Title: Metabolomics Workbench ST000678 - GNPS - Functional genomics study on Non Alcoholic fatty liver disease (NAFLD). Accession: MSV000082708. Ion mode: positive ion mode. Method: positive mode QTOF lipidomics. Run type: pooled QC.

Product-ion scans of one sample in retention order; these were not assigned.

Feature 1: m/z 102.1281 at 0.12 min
top:
60.0457 / 102.1252
high:
60.0819

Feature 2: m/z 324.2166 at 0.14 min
top:
149.0229 / 279.1581 / 324.2167
mid:
205.0833
low:
181.0637 / 223.1210 / 282.1384 / 282.9573 / 289.1643 / 306.2481 / 307.2647

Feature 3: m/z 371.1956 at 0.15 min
top:
59.0622 / 371.1959
mid:
111.0449 / 128.9531 / 129.0505 / 129.0634 / 166.9532 / 259.1746 / 268.9695 / 268.9901 / 311.1731 / 353.2332 / 354.2286
low:
356.2198

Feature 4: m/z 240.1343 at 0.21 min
top:
127.0824 / 223.1121
high:
85.0377 / 158.0074 / 180.9715 / 195.1158
mid:
73.0276 / 84.0790 / 89.0575 / 98.9733 / 133.0833 / 149.0191 / 157.0417 / 157.9709 / 164.0743 / 198.0829 / 198.1152 / 205.0971 / 223.1455
low:
180.1032 / 223.0869

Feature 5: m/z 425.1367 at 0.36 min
top:
112.8950 / 260.9269
high:
96.9217 / 244.7863 / 268.8301 / 284.9728 / 292.8737 / 318.7188 / 425.1422
mid:
114.8930 / 120.9667 / 150.9757 / 160.0408 / 166.9487 / 202.9667 / 206.0379 / 276.9035 / 306.7368 / 306.9117 / 308.9084 / 335.1011 / 342.8246

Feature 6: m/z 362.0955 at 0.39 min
top:
165.9664 / 280.0907
high:
112.8948 / 114.8918 / 166.9463 / 181.9615 / 197.9769 / 198.9771 / 221.0167 / 222.0123 / 263.9449 / 280.0606
mid:
136.9370 / 151.9502 / 167.9627 / 185.9482 / 191.9806 / 205.9610 / 279.9006 / 287.9337 / 301.9912 / 302.0770

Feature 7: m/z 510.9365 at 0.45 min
top:
166.9494 / 330.9577 / 510.9356
high:
346.9285
mid:
112.8956 / 136.9410 / 150.9778 / 165.9645 / 248.9577 / 255.0689 / 255.1007 / 314.9767 / 317.1064 / 331.0729 / 331.1384 / 412.8772 / 413.0186 / 413.1568 / 413.1898 / 428.9942 / 429.0509 / 451.0124

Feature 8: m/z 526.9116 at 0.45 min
top:
166.9502 / 346.9337 / 526.9080
high:
136.9404 / 316.9207 / 330.9561 / 331.0719 / 346.9516 / 362.9077 / 429.0020
mid:
112.8993 / 218.9462 / 234.9071 / 248.9555 / 271.0811 / 330.9751 / 347.0784 / 398.9238 / 428.9424 / 429.2208 / 452.9175 / 467.1406

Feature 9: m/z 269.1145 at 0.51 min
top:
104.9923 / 186.9938 / 251.1637 / 251.2045
high:
136.0627 / 137.0628 / 209.0907 / 233.1637 / 251.1264 / 252.1378 / 252.1894
mid:
107.0872 / 118.0593 / 137.0455 / 174.1393 / 195.0937 / 209.1213 / 215.1744 / 223.1022 / 237.1082 / 251.1835 / 252.1658

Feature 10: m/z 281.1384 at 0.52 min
top:
135.0804 / 149.0227 / 150.0257 / 151.0279
mid:
69.0350 / 91.0568 / 105.0664 / 107.0874 / 121.0256 / 123.0375 / 129.0536 / 133.0657 / 147.0653 / 198.0884 / 205.0886 / 207.0923 / 239.1442 / 263.1713
low:
119.0870 / 122.0296 / 125.0992 / 264.1328

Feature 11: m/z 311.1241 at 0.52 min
top:
209.1169 / 237.1101 / 255.1248
high:
266.1798 / 293.1672
mid:
59.0656 / 112.8960 / 135.0820 / 143.1204 / 153.0553 / 166.1579 / 181.1223 / 194.1545 / 210.1124 / 228.0270 / 251.1790 / 275.2003 / 293.1418 / 293.1884 / 293.2144 / 294.1621 / 294.2073

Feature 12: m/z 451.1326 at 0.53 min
top:
451.1381
mid:
434.2108
low:
133.0639 / 134.0630 / 194.1205 / 230.0666 / 258.0728 / 299.1346 / 300.1412 / 353.0995 / 353.1426 / 353.1742 / 355.2882 / 368.9459 / 377.0902 / 391.0666 / 391.2034 / 395.0816 / 395.1047 / 415.3194 / 433.1622 / 434.3287

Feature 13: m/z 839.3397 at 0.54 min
top:
453.1669
high:
425.1359
mid:
839.3413

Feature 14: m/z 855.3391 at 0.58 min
top:
453.1657
high:
425.1355
mid:
439.1999 / 441.1936 / 469.1594 / 855.3376
low:
437.1909

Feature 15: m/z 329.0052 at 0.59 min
top:
98.9844 / 329.0038
high:
174.9918 / 252.9971
mid:
176.9899 / 250.9984
low:
269.1158 / 294.2142

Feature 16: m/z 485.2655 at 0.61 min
top:
485.2630
high:
71.0617
low:
69.0470 / 101.0602 / 387.1734 / 417.2074 / 425.1163 / 425.1400 / 468.3239 / 468.3592 / 483.7111

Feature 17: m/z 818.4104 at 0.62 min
top:
415.2111 / 432.2376
high:
387.1796 / 818.4083
mid:
119.0853 / 281.1379 / 404.2041

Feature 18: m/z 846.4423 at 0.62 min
top:
415.2100 / 432.2370
high:
846.4416
mid:
119.0851 / 281.1374

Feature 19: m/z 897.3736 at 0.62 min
top:
453.1666 / 483.1667
high:
897.3695

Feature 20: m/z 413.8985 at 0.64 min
top:
88.1129
high:
351.9534
mid:
330.9890
low:
133.0656

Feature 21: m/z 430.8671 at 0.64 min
top:
133.0646 / 297.1350
high:
279.1219
mid:
415.2104
low:
129.0534

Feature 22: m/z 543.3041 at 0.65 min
top:
129.1017
high:
87.0564 / 437.1957
mid:
84.0868 / 101.0599 / 129.1395 / 327.2017 / 328.2036 / 415.2182 / 456.2454 / 526.3728 / 526.3989
low:
438.2001 / 469.1490

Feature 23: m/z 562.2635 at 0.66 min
top:
415.2121 / 562.2669
high:
119.0853 / 148.0597
mid:
135.0805 / 147.1127 / 281.1367
low:
130.0489 / 130.0867 / 146.1652 / 148.1184 / 295.1168

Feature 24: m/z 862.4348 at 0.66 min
top:
415.2103 / 432.2374
high:
431.2065 / 862.4371
mid:
119.0861 / 297.1329 / 448.2339
low:
281.1376

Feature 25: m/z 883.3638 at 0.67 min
top:
453.1662
high:
469.1616 / 883.3692
low:
468.1936

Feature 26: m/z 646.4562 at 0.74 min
top:
646.4622
high:
230.2477 / 231.2515
mid:
232.2541
low:
629.4512

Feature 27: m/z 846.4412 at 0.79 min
top:
415.2108
high:
432.2379
mid:
119.0856 / 281.1381 / 846.4409

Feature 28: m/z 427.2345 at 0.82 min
top:
427.2358
high:
59.0626

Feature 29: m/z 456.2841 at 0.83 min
top:
456.2826
high:
88.1127
mid:
59.0630 / 439.3275
low:
327.2001

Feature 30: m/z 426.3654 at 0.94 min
top:
409.3151
high:
283.1759
mid:
59.0618 / 89.0613 / 133.0852 / 177.1132 / 409.1591
low:
239.1463

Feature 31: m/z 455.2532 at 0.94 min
top:
455.2511
mid:
59.0623

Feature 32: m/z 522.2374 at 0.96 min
top:
449.1488
high:
393.0862
mid:
337.0246 / 505.2173
low:
260.9911

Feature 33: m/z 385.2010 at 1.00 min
top:
133.0642 / 251.1263
high:
385.2043
mid:
59.0613 / 235.1365
low:
367.1887

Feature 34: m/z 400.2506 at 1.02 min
top:
88.1133 / 400.2483
high:
133.0644 / 187.1115 / 233.1175
mid:
119.0845 / 159.1156 / 249.1139 / 317.1185 / 318.1207 / 337.1833 / 344.1272 / 344.1427 / 364.2786 / 383.1861 / 383.2809
low:
157.0961 / 169.0989 / 236.1497 / 343.1333 / 382.3061

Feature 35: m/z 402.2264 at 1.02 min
top:
133.0643 / 251.1273
high:
385.2050
mid:
235.1311
low:
361.2068 / 367.1815

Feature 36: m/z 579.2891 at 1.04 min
top:
301.1407
high:
579.2905
mid:
313.3236

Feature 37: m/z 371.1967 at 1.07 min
top:
59.0633 / 371.1937
mid:
268.2588 / 313.3246 / 315.1367
low:
157.1069 / 289.1232 / 311.1882 / 336.2903

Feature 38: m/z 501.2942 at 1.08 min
top:
501.2890
mid:
59.0637 / 119.0889 / 419.1832 / 419.2010
low:
88.1098 / 102.1318 / 360.2571 / 441.1350

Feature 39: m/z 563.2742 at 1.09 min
top:
563.2722
mid:
59.0627
low:
113.0940 / 251.1219 / 490.2180 / 501.0996

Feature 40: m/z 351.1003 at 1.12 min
top:
351.0998
low:
107.0854 / 119.0841 / 127.0840 / 133.0237 / 133.0774 / 159.1125 / 193.0684 / 203.9552 / 209.1218 / 277.0835 / 277.0902 / 290.2463 / 291.1711 / 292.1723 / 319.2237 / 333.2698 / 334.1768 / 334.2926

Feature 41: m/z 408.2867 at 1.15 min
top:
408.2903
high:
391.2847
mid:
149.0245 / 167.0324 / 197.1869 / 391.3076
low:
74.0980 / 121.0300 / 130.1573 / 195.1216 / 302.1461 / 347.9797 / 350.1923 / 350.2689 / 355.2943 / 391.3465 / 391.3550

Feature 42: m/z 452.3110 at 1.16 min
top:
452.3085
high:
311.2616
mid:
389.2464 / 399.3229 / 417.3154 / 417.3298 / 434.2824 / 435.3189
low:
104.1039 / 133.0928 / 173.0831 / 179.1743 / 197.1980 / 239.1525 / 294.1865 / 317.1889 / 392.1660 / 417.2692 / 434.2589 / 435.1736 / 435.3365 / 435.3577

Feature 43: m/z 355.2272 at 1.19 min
top:
355.2278
mid:
59.0624 / 88.1098 / 199.0717 / 279.1678 / 299.1510 / 338.2978 / 338.3324
low:
55.0588 / 119.0837 / 149.0203 / 157.0925 / 171.0453 / 175.0118 / 229.0385 / 231.0780 / 255.1412 / 287.1392 / 295.2036 / 337.1877 / 337.3069 / 338.2459

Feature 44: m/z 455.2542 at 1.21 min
top:
455.2520
high:
59.0626
mid:
438.3610
low:
420.3233

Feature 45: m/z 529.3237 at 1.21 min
top:
529.3237
mid:
512.3982
low:
59.0622 / 59.0741 / 301.1381 / 340.2830 / 340.2958 / 470.1997 / 512.3645

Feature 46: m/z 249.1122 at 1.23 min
top:
133.0641 / 249.1110
mid:
105.0698 / 128.0549 / 166.1361 / 203.0598 / 219.1122
low:
132.1414 / 135.0846 / 231.0852

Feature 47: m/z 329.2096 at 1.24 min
top:
329.2092
high:
268.2641
mid:
98.9841 / 174.9913 / 252.9948
low:
59.0607 / 176.9910 / 250.9882 / 269.2018 / 275.2072 / 294.2528 / 312.2615

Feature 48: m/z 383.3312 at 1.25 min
top:
383.3286
high:
301.1398
mid:
133.0650 / 249.1145
low:
184.0716 / 231.0969 / 322.9906 / 348.2823

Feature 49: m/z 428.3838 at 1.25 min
top:
428.3835
high:
59.0626
low:
88.1147 / 102.1269 / 133.0663 / 249.1024 / 249.1145 / 263.1274 / 271.1610 / 365.2308 / 368.0292 / 393.3012 / 393.3358 / 411.1827 / 411.2534

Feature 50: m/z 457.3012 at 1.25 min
top:
457.3049
mid:
59.0636 / 88.1140 / 161.1324 / 337.1977 / 399.2531 / 440.2593
low:
102.1259 / 129.0687 / 133.1045 / 239.1400 / 272.1392 / 310.1880 / 310.9230 / 332.2224 / 337.2110 / 397.1791 / 397.2213 / 397.2860 / 397.2944 / 439.2479 / 440.2971

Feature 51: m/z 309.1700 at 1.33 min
top:
292.2585
high:
133.0635 / 231.1001 / 249.1082 / 309.1681
mid:
57.0748 / 89.0602 / 133.0826 / 151.0968 / 152.0986 / 205.0993 / 235.1223 / 256.2200 / 267.1389 / 274.2206 / 291.1570 / 291.2310 / 291.2423
low:
90.0628 / 144.1050 / 153.0641 / 249.1232

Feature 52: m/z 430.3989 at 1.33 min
top:
430.4027
mid:
59.0625 / 133.0656 / 297.2939 / 413.1732
low:
57.0719 / 88.1117 / 91.0581 / 119.0816 / 134.0660 / 297.3123 / 349.2785 / 356.3263 / 377.3517 / 385.2117 / 395.1984 / 413.2005 / 413.2292 / 413.2564 / 413.3024 / 413.3253

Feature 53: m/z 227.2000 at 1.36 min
top:
227.1976
high:
95.0824 / 100.0386 / 126.0893 / 168.1007 / 185.1604 / 191.1827
mid:
69.0729 / 83.0891 / 84.0826 / 121.0942 / 128.0653 / 135.1153 / 143.1578 / 151.1494 / 197.0724 / 209.1875 / 210.0703
low:
59.0643 / 84.0462

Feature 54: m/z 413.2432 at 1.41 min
top:
59.0618
high:
133.0661 / 252.1879 / 301.1413
mid:
227.1428 / 251.1400 / 279.1283 / 279.1683 / 350.2941 / 378.2632

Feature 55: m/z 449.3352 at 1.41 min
top:
59.0621 / 432.1823
mid:
298.1434

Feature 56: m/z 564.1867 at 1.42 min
top:
564.1877
high:
547.2669
mid:
119.0853 / 279.1209 / 413.1952
low:
133.0651

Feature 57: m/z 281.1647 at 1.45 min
top:
150.0266 / 151.0283
high:
149.0242 / 281.1630
mid:
206.0856 / 207.0915

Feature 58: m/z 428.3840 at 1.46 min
top:
267.1615 / 428.3851
high:
59.0624 / 327.1808
mid:
308.1900 / 327.2250 / 368.2082 / 387.2444
low:
285.1685 / 345.1949 / 368.0163 / 393.2995 / 411.2460 / 411.3175

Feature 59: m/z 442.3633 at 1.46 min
top:
442.3599
mid:
59.0627 / 397.2057 / 425.3141
low:
88.1148 / 91.0568 / 99.0429 / 119.0884 / 133.0632 / 135.1239 / 155.0063 / 187.1098 / 214.2135 / 271.1550 / 282.1245 / 327.2808 / 340.7529 / 384.3090 / 407.2481 / 424.3519 / 425.2508 / 425.3571

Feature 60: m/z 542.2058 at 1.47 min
top:
542.2053
mid:
353.1930 / 486.1463
low:
147.0331 / 147.1163 / 159.0834 / 161.9914 / 215.1387 / 223.0531 / 241.0502 / 271.2051 / 279.1183 / 283.2641 / 297.1227 / 335.1816 / 354.0638 / 430.0829 / 440.1360 / 496.1667 / 501.3806 / 507.3390 / 525.4072
